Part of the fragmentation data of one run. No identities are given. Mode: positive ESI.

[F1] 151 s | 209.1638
strong (>30%): 209.1636
medium (5-30%): 78.9985 79.0548 83.0483 84.9597 94.0538 96.0845 97.0679 103.0512 108.9138 110.0624 115.0524 118.0489 119.0740 120.0719 123.1127 129.9855 133.0159 133.0646 148.9865 150.9722 163.0302 171.0602 176.0098 176.1329 189.1178 190.1655 203.0072

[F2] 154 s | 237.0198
strong (>30%): 104.0495 185.9975
medium (5-30%): 105.0534 121.9655 183.9825 214.0047 237.0203
weak (<5%): 122.0603 184.9846 186.9994 187.9961 195.9929 209.0138 216.0042

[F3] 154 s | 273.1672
strong (>30%): 90.9470 110.9593 116.9640 119.9711 122.9724 132.9589 134.9737 136.9935 147.0113 150.9680 160.9843 162.9950 165.0219 178.9870 181.0016 189.0207 190.0933 191.0369 227.0438 235.0627 244.0605 245.0530 273.1671
medium (5-30%): 112.9557 144.9644 188.9914 236.0663 246.0565

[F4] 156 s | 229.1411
strong (>30%): 229.1408
medium (5-30%): 91.0555 95.0509 95.0839 102.9364 107.0837 120.0446 120.9981 122.0966 123.0808 125.0174 127.0669 130.9972 133.8411 143.9903 144.9755 147.0272 147.0816 148.0880 165.0405 170.1627 172.9774 173.0452 179.1561 181.0475 203.1120 203.8801 210.1545

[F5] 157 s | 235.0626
strong (>30%): 90.9464 104.0488 104.9623 122.9735 132.9596 134.9730 147.0097 150.9681 185.9959 191.0376 235.0641
medium (5-30%): 86.9519 101.0630 105.0449 108.0762 108.9578 118.9833 122.0593 128.9984 140.9809 148.0100 163.0051 165.0198 171.0147 176.9819 187.8786 189.0208 209.0496

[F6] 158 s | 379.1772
strong (>30%): 134.9738 147.0104 150.9677 165.0215 191.0362 235.0623
medium (5-30%): 74.9539 86.9523 88.9685 90.9475 100.9682 104.9622 106.9803 108.9590 116.9639 118.9799 122.9731 132.9574 144.9937 152.9850 163.0046 173.0240 178.9993 189.0212 208.0377 209.0452 217.0521 379.1817

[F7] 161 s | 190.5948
strong (>30%): 90.9474 101.0591 104.9627 105.9633 108.9569 116.9622 121.9670 129.0027 134.9734 147.0102 150.9681 165.0203 189.0211
medium (5-30%): 79.0204 95.0158 100.9696 102.9495 105.0695 118.9627 122.9730 123.9659 132.9585 149.9511 152.9848 160.9859 162.9880 178.9837 181.0018

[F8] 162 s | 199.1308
strong (>30%): 148.9747 199.1328
medium (5-30%): 79.0553 81.0275 83.0486 90.9471 95.0863 99.0462 102.9660 107.9624 108.9590 109.0660 110.0385 111.0198 114.9649 116.9778 119.9587 120.9664 121.1004 132.0187 143.9653 152.0041 160.9855 164.9830 171.0191 172.9963 179.0018 187.0858

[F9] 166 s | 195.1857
strong (>30%): 82.0505 195.1863
medium (5-30%): 80.0456 88.9704 90.9483 91.0533 95.0591 96.0678 105.0490 108.9600 109.0781 109.9574 116.9710 123.0925 126.9712 128.0622 133.0965 133.9952 135.0329 141.0638 146.1043 146.9979 153.0538 153.9477 157.0052 164.0076 164.9830 179.0667

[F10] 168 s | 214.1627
strong (>30%): 79.0208
medium (5-30%): 75.0252 77.0046 77.0415 81.0223 84.9580 85.0464 90.9018 93.0358 95.0164 97.0337 117.0726 129.0517 145.1015 147.0869 164.9870 173.1376
weak (<5%): 76.0275 96.0423 103.0574 103.9441 105.0384 107.9545 141.0747 142.0065 152.9886 174.1332 209.1549

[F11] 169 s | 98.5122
strong (>30%): 87.0044 96.0092
medium (5-30%): 84.0034 86.0128 88.9528 90.9466 94.0054

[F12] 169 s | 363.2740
strong (>30%): 155.0180 171.0141
medium (5-30%): 75.0247 91.0548 121.0146 123.0808 137.0087 149.0254 153.0039 156.0173 156.9973 172.0121 251.1507 363.2787
weak (<5%): 81.0702 83.0515 83.0845 93.0369 110.0592 117.0573 122.0071 122.9920 123.0568 139.0248 154.0033 201.0082 261.0610 267.1425

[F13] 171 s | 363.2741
strong (>30%): 153.0029 155.0198 171.0135
medium (5-30%): 91.0541 121.0130 137.0085 156.9993 172.0143 251.1502 252.1550 363.2761
weak (<5%): 79.0546 90.9484 93.0700 95.0858 122.0157 123.0839 123.9641 137.0998 139.0179 148.9898 156.0186 173.0107 174.9927 187.0059 228.2085 228.9474 340.0475

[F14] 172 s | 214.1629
strong (>30%): 79.0210
medium (5-30%): 75.0271 77.0057 90.9034 93.0371 95.0168 95.0857 97.0470 107.0844 117.0773 130.9803 131.0881 149.9367 173.1372 184.9574 191.1488
weak (<5%): 78.0078 83.0505 87.0620 97.0308 109.1012 113.0204 131.0278 140.9868 144.9648 150.9826 166.9430 192.9973

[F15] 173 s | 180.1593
strong (>30%): 89.0637 90.9475 91.0507 108.9580 116.9662 126.9718 134.9731 150.9688
medium (5-30%): 74.9523 81.0083 91.9412 92.0567 94.9431 98.8958 104.9639 107.0677 108.0440 111.9664 116.9142 118.9580 119.0830 131.9700 137.0990 145.9906 153.0018 162.9796 167.0614 176.9733

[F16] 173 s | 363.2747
strong (>30%): 155.0193 171.0135
medium (5-30%): 121.0144 137.0089 138.9848 139.0222 153.0042 156.9986 172.0135 172.9951 173.0134 251.1502 363.2749
weak (<5%): 75.0254 79.0542 81.0690 87.0421 93.0358 93.0693 115.0547 123.0786 125.0945 138.0089 139.0079 156.0200 175.0091 191.0261 246.9366

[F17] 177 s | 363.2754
strong (>30%): 155.0194 171.0141
medium (5-30%): 121.0128 137.0079 153.0024 156.0208 156.9970 172.0126 173.0063 251.1490
weak (<5%): 75.0281 79.0566 81.0685 91.0536 93.0381 93.0683 104.9811 107.0481 122.9943 134.9706 138.9933 139.0253 143.0729 145.1067 147.0105 154.0045 267.1477 363.2702

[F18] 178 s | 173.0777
strong (>30%): 90.9026 108.9139 148.9725 149.9411 173.0796
medium (5-30%): 77.0087 79.0226 79.0518 87.0246 89.9079 97.0081 100.9380 102.9500 105.0708 111.0416 113.9628 114.9515 117.0735 118.9036 121.0316 126.9260 132.0984 133.0672 140.0503 144.9339 150.0138 150.9730 164.9501

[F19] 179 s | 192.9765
strong (>30%): 107.9588 123.9622
medium (5-30%): 90.9404 91.0535 95.0855 105.0366 105.0677 107.0503 108.9611 109.9644 117.0742 118.0356 121.9643 125.9698 128.9328 131.0667 131.9775 134.1037 135.0428 138.9846 139.0519 142.9776 146.9436 151.9506 161.0602 163.0482 172.0406 180.9805

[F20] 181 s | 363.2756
strong (>30%): 137.0080 153.0026 155.0195 171.0138
medium (5-30%): 121.0138 156.0172 156.9969 172.0164 172.9919 173.0146 251.1498
weak (<5%): 81.0692 93.0361 94.0667 118.9965 120.9728 122.0153 123.0103 138.0132 138.9856 139.0193 158.0010 158.9333 175.0105 189.0247 212.2372 256.2641 363.2728

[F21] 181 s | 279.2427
strong (>30%): 81.0702 149.0228 201.0424 219.0570 260.2342 279.2418
medium (5-30%): 83.0872 85.0634 91.0537 94.0684 95.0034 105.0471 105.0712 107.0202 112.9718 116.9857 121.9580 125.9668 153.0720 161.1311 167.0219 173.0535 183.0368 189.0428 211.0691 220.0592 234.9495 249.8016

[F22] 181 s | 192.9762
strong (>30%): 107.9596 123.9635
medium (5-30%): 79.0538 82.9481 85.0642 91.0521 92.9469 93.0698 96.0494 97.0236 105.0431 105.0699 108.9605 116.9552 117.0390 127.9370 128.9325 133.9647 135.0749 141.9575 149.9828 151.0040 160.9513 165.0681 169.9774 173.0662 175.1145 187.0074

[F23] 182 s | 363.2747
strong (>30%): 155.0184 171.0141
medium (5-30%): 93.0359 121.0130 137.0081 153.0033 156.9979 172.0167 172.9947 251.1475 363.2769
weak (<5%): 75.0262 79.0208 81.0699 105.0450 118.9995 138.0075 138.9879 139.0037 139.0260 153.9988 156.0202 157.9979 189.0242 212.2349 253.1506 267.1455

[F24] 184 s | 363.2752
strong (>30%): 155.0192 171.0141
medium (5-30%): 93.0373 121.0143 137.0077 153.0046 156.0221 156.9987 172.0149 173.0101 363.2787
weak (<5%): 122.0131 138.0089 139.0244 154.0024 158.9962 251.1500 267.1409

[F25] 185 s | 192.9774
strong (>30%): 107.9590 123.9634
medium (5-30%): 78.0420 79.0535 93.9557 97.0625 100.9681 104.9542 107.0486 107.0709 107.0917 109.9582 113.9647 116.9645 123.0774 125.9654 126.9389 128.9336 135.0466 146.9866 148.9920 150.9587 151.9535 153.1372 155.0016 164.9565 164.9862 175.1369

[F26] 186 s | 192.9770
strong (>30%): 90.9466 95.0835 107.9575 123.9644 169.9594
medium (5-30%): 79.0190 93.0563 105.9658 107.0896 108.9589 110.0660 114.9829 116.9836 117.0707 118.0770 118.9668 118.9818 120.0219 128.9366 135.0446 136.9690 145.9911 147.1186 164.9854 178.9824 180.9967 182.9767 186.9399

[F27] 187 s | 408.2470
strong (>30%): 79.0208 171.0141 191.1510 226.9456 244.9580 260.9563 357.0854
medium (5-30%): 91.0561 93.0391 95.0137 95.0854 105.0701 131.0851 150.9808 155.0173 166.9441 184.9555 196.9869 213.0087 215.0092 230.9459 242.9439 245.9528 246.9408 247.0129 248.9874 303.0505 406.3040

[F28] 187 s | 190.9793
strong (>30%): 79.0203 105.9621 121.9674 123.9645 167.9632
medium (5-30%): 82.9494 90.9485 91.9465 102.9687 104.9518 106.9634 109.9608 116.0619 116.9635 119.0871 121.9481 126.9348 131.0830 131.9604 132.0510 135.0833 141.0478 144.9493 145.9904 146.0620 149.9535 162.9532 165.0253

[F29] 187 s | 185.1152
strong (>30%): 113.9642 116.9706 117.9794 131.9741 185.1144
medium (5-30%): 74.9529 76.9554 81.0694 86.0056 90.9484 91.0521 95.0147 102.8891 102.9589 102.9683 104.0118 105.0005 108.9605 115.0530 115.9616 132.9785 134.9926 139.9869 143.9186 149.0243 156.9940 157.0160 172.9878

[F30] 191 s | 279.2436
strong (>30%): 279.2426
medium (5-30%): 79.0523 81.0690 90.9479 93.0692 136.0855 160.9902 166.9832 174.1004
weak (<5%): 82.0507 83.0579 95.0602 108.9611 110.9577 119.0841 121.0639 124.9657 136.9799 158.9494 162.1245 164.1274 175.0079 196.0247 205.0816 207.1153 211.0556 248.0853 258.9389

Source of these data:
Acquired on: maXis
Run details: run type: pooled QC
Data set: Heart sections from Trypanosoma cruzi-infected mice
